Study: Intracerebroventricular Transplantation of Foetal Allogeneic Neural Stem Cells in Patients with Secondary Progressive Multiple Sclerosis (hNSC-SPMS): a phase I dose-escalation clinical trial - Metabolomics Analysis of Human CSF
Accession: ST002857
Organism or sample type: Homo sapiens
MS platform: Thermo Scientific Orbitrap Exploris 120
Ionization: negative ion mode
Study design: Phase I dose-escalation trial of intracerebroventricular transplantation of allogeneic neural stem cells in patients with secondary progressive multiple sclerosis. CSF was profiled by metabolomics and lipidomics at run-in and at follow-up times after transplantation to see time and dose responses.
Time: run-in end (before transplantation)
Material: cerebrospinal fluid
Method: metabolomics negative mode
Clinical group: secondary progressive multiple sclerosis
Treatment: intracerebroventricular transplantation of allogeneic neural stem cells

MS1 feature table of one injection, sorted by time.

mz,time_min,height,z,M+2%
705.0971,2.32,5.6e5,1,73
197.1547,2.32,3.2e5,-,-
536.3808,2.32,2.5e5,-,-
945.1831,2.32,2.1e5,1,57
732.1162,2.32,2.0e5,1,-
352.2065,2.32,2.0e5,-,-
402.2780,2.32,1.2e5,-,-
445.0848,2.33,9.5e5,-,-
526.0910,2.33,5.6e5,-,-
248.0800,2.33,4.5e5,-,-
82.9541,2.33,3.1e5,-,-
221.1548,2.33,2.8e5,-,-
943.1840,2.33,2.6e5,-,-
253.0753,2.33,2.1e5,-,-
426.3223,2.33,1.5e5,-,-
99.9258,2.33,1.5e5,-,-
121.0295,2.33,1.3e5,-,-
393.1592,2.33,1.1e5,-,-
158.8710,2.33,1.1e5,-,-
447.2361,2.33,1.0e5,-,-
160.8679,2.33,1.0e5,-,-
404.2742,2.33,9.2e4,-,-
343.1710,2.33,7.9e5,1,-
333.1381,2.33,2.4e5,-,-
465.2781,2.33,1.8e5,-,-
653.0479,2.33,1.5e5,-,-
149.0608,2.33,9.1e4,-,-
135.0425,2.33,7.7e4,-,-
329.2883,2.34,2.1e5,-,-
525.0414,2.34,1.7e5,-,-
342.1728,2.34,1.3e5,-,-
393.2960,2.34,1.2e5,-,-
381.2600,2.34,8.9e4,-,-
126.9359,2.34,8.8e4,-,-
509.0645,2.34,1.1e6,-,-
333.2284,2.34,1.1e6,-,-
166.9937,2.34,3.1e5,-,-
149.0095,2.34,2.2e5,-,-
241.0720,2.34,9.1e4,-,-
524.2783,2.34,8.6e4,-,-
